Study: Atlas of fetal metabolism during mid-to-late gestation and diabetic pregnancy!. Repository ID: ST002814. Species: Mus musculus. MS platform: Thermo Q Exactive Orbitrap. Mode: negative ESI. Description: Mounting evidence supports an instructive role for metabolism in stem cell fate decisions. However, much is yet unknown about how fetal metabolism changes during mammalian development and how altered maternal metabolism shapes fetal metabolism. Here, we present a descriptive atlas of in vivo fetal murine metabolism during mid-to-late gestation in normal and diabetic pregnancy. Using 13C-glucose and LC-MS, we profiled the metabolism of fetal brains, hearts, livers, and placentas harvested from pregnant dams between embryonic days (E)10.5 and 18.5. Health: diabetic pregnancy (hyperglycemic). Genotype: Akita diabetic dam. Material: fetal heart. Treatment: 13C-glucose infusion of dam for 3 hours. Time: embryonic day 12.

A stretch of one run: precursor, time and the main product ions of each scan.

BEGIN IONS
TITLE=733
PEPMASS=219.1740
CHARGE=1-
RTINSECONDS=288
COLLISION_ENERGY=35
101.0703 1
103.0770 1
128.0336 1
131.0445 1
219.1742 100
END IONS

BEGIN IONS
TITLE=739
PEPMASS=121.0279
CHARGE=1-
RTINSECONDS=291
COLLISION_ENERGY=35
93.0329 10
97.1220 2
121.0278 100
END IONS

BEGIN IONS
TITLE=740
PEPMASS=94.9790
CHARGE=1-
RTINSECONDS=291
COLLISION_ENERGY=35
67.0286 3
76.9684 100
94.9789 79
END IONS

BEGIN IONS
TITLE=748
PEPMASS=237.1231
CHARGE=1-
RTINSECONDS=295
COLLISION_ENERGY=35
151.9997 3
166.0527 67
193.1330 13
237.1232 100
END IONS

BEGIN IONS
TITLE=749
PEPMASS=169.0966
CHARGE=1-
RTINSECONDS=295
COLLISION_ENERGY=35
68.0124 3
71.0121 8
75.9503 3
125.0955 7
126.0287 4
140.0701 3
142.1219 4
169.0966 100
END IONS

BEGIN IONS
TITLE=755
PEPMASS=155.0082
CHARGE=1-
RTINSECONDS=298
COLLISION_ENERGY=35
93.0329 9
109.0392 4
111.0184 100
112.0217 11
END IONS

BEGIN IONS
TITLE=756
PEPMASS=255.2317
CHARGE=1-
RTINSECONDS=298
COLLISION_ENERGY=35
61.9869 2
66.9756 1
70.0416 1
74.0230 1
166.0528 1
255.2316 100
END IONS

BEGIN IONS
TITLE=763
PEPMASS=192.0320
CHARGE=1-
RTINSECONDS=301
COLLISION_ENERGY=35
65.9564 12
75.0072 100
105.0181 22
186.2296 12
END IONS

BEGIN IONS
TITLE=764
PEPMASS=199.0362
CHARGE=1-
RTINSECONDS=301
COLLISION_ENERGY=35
62.9626 96
80.9730 27
199.0361 100
END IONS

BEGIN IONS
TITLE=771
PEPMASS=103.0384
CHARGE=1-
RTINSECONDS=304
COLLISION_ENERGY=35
58.0365 8
59.0124 9
60.0076 100
60.0157 14
72.0074 6
74.0234 7
END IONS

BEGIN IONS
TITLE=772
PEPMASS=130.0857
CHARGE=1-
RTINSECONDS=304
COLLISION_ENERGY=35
86.0594 1
87.0435 1
88.0384 1
112.0387 1
130.0856 100
END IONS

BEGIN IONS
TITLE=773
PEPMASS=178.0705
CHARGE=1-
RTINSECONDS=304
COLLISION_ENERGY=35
60.9916 100
116.0701 8
END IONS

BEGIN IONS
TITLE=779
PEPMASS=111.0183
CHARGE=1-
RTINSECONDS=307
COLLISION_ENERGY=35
50.9487 6
51.6374 7
55.3973 6
63.5519 6
68.9942 100
END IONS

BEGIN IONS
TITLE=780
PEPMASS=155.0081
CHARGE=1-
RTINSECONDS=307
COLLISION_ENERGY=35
90.9697 28
96.0437 21
112.0215 62
113.0249 90
113.0340 38
113.0592 100
113.0948 12
114.0552 14
136.9524 12
139.0946 11
END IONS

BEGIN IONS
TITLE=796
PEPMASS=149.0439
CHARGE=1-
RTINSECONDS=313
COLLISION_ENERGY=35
71.0122 15
75.0072 32
89.0226 80
118.0250 14
122.9743 20
149.0441 100
END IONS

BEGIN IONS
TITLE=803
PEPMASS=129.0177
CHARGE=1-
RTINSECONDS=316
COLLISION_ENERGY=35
55.0174 3
57.0331 40
58.9923 17
67.0173 100
68.9941 16
83.0122 4
85.0278 18
129.0176 8
END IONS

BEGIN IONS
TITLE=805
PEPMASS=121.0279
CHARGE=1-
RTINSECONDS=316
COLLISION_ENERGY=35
58.0270 1
71.0121 2
93.0330 7
108.0203 2
121.0279 100
END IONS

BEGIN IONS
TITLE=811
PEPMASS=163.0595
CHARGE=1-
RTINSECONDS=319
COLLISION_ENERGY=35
59.0123 7
71.0123 34
73.0279 5
83.0122 12
85.0278 11
89.0228 10
96.9645 11
101.0228 100
113.0228 27
120.0437 5
131.0336 8
135.9436 3
147.0441 4
163.0597 58
END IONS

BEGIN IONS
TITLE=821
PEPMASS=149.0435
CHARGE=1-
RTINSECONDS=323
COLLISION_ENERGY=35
66.5759 18
78.1738 23
79.1586 21
83.4738 22
89.1796 18
108.0186 100
124.0609 23
126.6285 25
134.6530 24
END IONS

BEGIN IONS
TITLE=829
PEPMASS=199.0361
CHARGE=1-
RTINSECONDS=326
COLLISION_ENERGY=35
62.9626 100
80.9730 26
199.0361 99
END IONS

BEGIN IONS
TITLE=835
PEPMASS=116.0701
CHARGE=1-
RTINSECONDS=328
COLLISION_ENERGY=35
60.9915 1
72.0441 1
72.9683 1
73.0278 2
98.0232 1
116.0700 100
END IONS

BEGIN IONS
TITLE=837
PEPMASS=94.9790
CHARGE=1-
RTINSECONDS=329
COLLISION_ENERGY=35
76.9684 100
94.9790 78
END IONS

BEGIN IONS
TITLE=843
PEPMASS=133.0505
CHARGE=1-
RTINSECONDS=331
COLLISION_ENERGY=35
59.8431 5
133.0503 100
END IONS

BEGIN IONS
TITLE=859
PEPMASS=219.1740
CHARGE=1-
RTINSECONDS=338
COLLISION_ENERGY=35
219.0994 1
219.1306 1
219.1741 100
219.2084 1
219.2584 1
END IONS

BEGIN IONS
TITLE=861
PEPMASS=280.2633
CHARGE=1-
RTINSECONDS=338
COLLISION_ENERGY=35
53.8917 3
58.0283 100
134.0453 28
148.0614 13
150.9183 4
176.0557 6
280.2630 96
END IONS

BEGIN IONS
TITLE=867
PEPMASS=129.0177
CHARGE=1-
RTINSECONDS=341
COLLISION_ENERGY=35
55.0175 6
57.0331 40
58.9923 25
67.0174 100
68.9942 23
71.0121 3
83.0120 3
85.0280 15
129.0176 6
END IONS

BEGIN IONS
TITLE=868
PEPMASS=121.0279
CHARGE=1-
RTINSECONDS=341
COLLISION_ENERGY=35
71.0122 1
86.9421 1
93.0329 8
121.0278 100
END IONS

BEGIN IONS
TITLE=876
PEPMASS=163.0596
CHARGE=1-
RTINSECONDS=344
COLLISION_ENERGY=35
59.0124 9
71.0123 43
73.0279 14
83.0122 16
85.0277 15
96.9646 26
101.0227 100
103.0021 10
113.0229 38
119.0235 14
119.0484 11
137.9039 7
147.0435 8
163.0598 54
END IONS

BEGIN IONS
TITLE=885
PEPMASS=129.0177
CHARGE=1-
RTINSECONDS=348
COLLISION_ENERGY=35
70.0282 11
72.0076 5
87.0437 8
88.0388 100
102.0180 8
114.0183 4
END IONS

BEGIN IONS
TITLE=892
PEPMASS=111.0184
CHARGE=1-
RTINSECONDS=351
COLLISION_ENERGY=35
65.9251 28
67.0286 59
83.0123 29
83.9929 21
111.0183 100
END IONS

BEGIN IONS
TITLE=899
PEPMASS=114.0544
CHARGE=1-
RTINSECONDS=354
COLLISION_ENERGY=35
66.0333 2
71.0122 1
86.0230 1
112.0387 1
114.0544 100
END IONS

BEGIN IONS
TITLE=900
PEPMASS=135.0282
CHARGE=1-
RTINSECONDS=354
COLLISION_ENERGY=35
59.0123 5
71.0123 3
72.9915 15
75.0072 100
76.0105 4
89.0229 3
117.0177 10
135.0282 70
END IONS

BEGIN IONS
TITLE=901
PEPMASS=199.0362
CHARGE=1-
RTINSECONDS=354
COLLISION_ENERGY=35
58.9923 4
62.9626 100
68.9942 6
80.9731 27
128.9952 22
199.0362 100
END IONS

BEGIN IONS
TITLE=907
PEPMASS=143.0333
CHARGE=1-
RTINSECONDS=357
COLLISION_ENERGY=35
56.9943 53
60.9916 10
71.0122 9
74.0232 48
83.0486 10
84.0438 25
87.0072 7
88.0389 28
98.0227 17
100.9838 12
101.0592 100
102.0543 11
103.0497 7
104.0338 9
116.0338 29
121.8344 6
END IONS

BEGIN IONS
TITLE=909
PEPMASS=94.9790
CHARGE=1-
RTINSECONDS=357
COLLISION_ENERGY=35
76.9684 100
94.9790 77
END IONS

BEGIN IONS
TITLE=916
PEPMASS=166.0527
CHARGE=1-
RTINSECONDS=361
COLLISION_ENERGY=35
68.9942 5
79.9557 35
80.9635 3
124.0057 4
166.0527 100
END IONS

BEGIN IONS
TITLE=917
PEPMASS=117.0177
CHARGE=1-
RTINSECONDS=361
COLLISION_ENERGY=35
55.9509 9
59.0122 29
60.9916 71
71.0121 10
72.9680 37
73.0280 100
117.0177 28
END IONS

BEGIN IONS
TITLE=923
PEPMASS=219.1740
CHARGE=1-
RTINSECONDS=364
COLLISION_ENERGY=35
60.9916 2
135.0282 2
219.1742 100
END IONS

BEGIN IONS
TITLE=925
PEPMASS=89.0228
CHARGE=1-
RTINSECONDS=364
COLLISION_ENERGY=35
59.0123 3
71.0122 4
72.9917 1
73.0100 1
89.0228 100
END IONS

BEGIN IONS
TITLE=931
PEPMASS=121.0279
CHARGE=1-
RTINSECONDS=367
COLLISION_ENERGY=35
80.0254 1
93.0331 9
108.0198 3
119.1435 1
121.0278 100
END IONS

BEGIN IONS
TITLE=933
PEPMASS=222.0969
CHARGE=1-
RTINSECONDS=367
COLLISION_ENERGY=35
57.0331 9
59.0123 11
59.9838 11
60.9916 100
71.0123 14
73.0279 36
83.0124 4
87.0072 7
101.0227 35
130.0493 11
END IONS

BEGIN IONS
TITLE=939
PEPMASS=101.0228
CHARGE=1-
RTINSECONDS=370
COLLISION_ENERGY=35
56.9943 100
57.0329 7
60.9916 63
71.0123 6
73.0279 6
73.0391 3
83.0122 5
99.0412 7
101.0226 7
END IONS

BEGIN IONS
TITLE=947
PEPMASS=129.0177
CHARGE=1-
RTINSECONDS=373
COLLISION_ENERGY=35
57.0330 14
58.9924 52
59.0124 6
67.0173 25
68.9942 47
83.0487 3
85.0279 100
129.0170 15
END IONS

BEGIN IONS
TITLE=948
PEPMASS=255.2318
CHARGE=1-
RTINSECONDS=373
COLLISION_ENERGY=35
94.9789 1
197.2427 1
218.1707 1
255.2316 100
END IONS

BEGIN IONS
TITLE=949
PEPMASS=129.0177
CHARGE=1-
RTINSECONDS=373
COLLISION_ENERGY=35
57.0328 12
70.0282 24
72.9914 25
85.0278 38
86.0235 17
87.0434 46
88.0389 100
90.9696 18
96.9327 13
114.0181 96
END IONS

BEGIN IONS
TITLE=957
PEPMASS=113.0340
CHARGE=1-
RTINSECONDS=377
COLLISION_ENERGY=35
66.0335 12
68.9942 100
75.0877 7
83.0907 7
85.0278 30
END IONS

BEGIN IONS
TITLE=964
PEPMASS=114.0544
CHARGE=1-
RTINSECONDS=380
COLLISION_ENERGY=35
66.0333 1
68.9941 1
71.0123 10
71.0486 1
86.0231 1
114.0544 100
END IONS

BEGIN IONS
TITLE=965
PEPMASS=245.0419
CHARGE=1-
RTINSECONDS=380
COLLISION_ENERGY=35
78.9574 33
152.9942 100
171.0047 49
245.0419 45
END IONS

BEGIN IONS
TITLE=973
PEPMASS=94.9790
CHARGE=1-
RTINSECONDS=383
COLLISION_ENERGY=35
76.9684 100
94.9789 76
END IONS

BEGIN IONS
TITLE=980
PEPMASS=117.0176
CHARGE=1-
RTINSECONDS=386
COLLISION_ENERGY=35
59.0123 17
60.9916 47
64.0539 7
71.0484 9
72.9680 10
73.0280 100
74.0119 8
74.0230 20
99.0068 9
117.0176 24
END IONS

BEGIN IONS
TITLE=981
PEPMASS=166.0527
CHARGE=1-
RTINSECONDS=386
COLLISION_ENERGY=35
68.9942 7
75.0071 2
79.9557 35
80.9636 3
96.0186 1
124.0136 9
166.0527 100
END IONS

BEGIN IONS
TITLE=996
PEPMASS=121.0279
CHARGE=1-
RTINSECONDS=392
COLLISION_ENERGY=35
56.0488 1
76.9574 2
81.0860 1
90.1118 1
93.0328 8
94.9913 2
121.0278 100
END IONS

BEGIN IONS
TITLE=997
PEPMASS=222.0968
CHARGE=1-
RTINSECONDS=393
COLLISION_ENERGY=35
57.0331 9
59.0124 12
59.9838 9
60.9916 100
71.0122 11
73.0279 36
83.0125 4
87.0070 5
92.0329 4
101.0227 31
130.0495 9
135.0438 3
END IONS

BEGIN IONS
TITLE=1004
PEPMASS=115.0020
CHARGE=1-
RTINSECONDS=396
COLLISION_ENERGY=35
71.0123 100
115.0021 9
END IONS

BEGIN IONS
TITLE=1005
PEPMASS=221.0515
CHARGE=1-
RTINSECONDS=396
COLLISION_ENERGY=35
60.9916 13
61.0191 29
62.9624 8
74.0224 55
78.9573 7
92.0329 100
99.9285 7
103.0019 9
118.0396 13
129.9913 23
133.0388 8
137.0229 8
151.0149 8
183.0772 13
185.0836 10
197.2532 8
END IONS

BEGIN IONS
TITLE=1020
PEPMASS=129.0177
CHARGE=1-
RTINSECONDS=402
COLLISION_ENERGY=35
70.0556 45
74.0231 100
85.0278 24
85.0642 35
87.0435 90
87.0548 86
88.0389 55
92.9261 22
END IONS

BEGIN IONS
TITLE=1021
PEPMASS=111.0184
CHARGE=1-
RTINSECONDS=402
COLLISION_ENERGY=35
54.0034 7
80.9635 100
111.0184 26
END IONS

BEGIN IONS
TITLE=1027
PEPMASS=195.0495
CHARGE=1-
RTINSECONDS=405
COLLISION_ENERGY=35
59.0123 12
71.0123 9
72.9915 6
75.0072 100
85.0279 5
87.0072 13
89.0228 19
99.0073 4
111.0073 3
129.0176 24
141.0175 4
159.0285 4
160.8406 10
177.0389 30
195.0495 81
END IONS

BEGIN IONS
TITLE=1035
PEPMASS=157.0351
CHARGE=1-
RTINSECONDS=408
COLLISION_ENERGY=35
69.0326 3
71.0233 14
72.0073 3
83.0485 5
85.0390 10
97.0027 100
112.0361 5
113.0593 28
114.0293 83
118.0493 4
140.0085 5
146.0845 3
157.0358 6
END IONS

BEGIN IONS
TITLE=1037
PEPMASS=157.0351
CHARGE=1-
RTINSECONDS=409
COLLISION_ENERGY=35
72.0076 84
88.0387 36
97.0641 84
103.0804 10
112.0448 10
115.0749 100
141.0537 15
153.9000 10
END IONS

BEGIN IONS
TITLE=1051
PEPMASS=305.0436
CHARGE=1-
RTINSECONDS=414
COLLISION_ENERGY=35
79.9556 5
118.0492 9
124.0057 100
126.0018 6
128.0334 3
143.0445 9
END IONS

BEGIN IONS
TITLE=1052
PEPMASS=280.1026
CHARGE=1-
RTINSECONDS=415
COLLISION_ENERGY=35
58.0283 24
59.0125 6
66.0335 6
71.0125 5
72.0075 47
84.0438 14
86.0234 7
89.0226 9
96.0440 6
98.0595 18
110.0599 7
112.0390 6
116.0337 29
116.0704 5
118.0497 7
128.0334 16
128.0699 8
160.0599 100
END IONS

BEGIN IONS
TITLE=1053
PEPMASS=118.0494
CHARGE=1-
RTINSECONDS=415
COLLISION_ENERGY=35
59.0123 5
71.0122 4
72.0075 89
74.0231 100
118.0494 35
END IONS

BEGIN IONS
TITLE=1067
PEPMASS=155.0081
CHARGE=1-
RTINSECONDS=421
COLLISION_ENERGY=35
68.0127 91
78.8811 4
111.0184 27
112.0023 7
155.0083 100
END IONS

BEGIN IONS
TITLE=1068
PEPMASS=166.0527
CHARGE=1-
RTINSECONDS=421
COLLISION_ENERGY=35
68.9942 10
79.9557 35
80.9636 3
166.0527 100
END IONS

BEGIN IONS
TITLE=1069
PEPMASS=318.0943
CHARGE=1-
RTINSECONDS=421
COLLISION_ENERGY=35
60.9916 22
78.9574 47
96.9679 9
122.9836 4
124.9992 34
152.9942 26
167.0099 4
171.0047 100
181.0255 6
182.0572 11
197.0205 25
226.0473 10
256.0943 3
END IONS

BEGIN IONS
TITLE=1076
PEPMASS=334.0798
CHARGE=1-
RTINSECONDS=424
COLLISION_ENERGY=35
79.9557 5
124.0057 100
END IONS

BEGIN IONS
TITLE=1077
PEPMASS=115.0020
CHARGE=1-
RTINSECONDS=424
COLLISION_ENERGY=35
71.0122 100
115.0020 9
END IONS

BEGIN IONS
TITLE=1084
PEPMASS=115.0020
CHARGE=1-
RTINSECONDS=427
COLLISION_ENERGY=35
60.0430 4
60.9915 12
71.0123 6
71.0485 3
72.0075 91
72.9681 4
73.0164 5
73.0279 39
74.0231 100
88.0380 3
89.0414 14
END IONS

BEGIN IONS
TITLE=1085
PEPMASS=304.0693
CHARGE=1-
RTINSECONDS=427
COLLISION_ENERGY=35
79.9557 7
124.0056 100
END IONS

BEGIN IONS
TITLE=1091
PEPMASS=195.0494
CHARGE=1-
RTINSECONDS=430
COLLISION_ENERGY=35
59.0123 11
71.0123 9
72.9915 7
75.0071 100
85.0278 6
87.0071 12
89.0228 16
99.0069 7
101.0227 3
111.0070 4
129.0176 26
141.0175 5
159.0283 6
177.0388 24
195.0494 68
END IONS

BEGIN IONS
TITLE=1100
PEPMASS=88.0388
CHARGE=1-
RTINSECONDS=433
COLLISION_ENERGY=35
71.0123 1
88.0388 100
END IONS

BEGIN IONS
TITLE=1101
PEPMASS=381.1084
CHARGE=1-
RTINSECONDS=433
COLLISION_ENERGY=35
79.9556 4
124.0057 100
END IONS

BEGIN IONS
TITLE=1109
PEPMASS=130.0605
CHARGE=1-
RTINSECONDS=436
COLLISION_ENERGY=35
88.0388 100
113.0340 4
114.0180 6
128.0336 4
END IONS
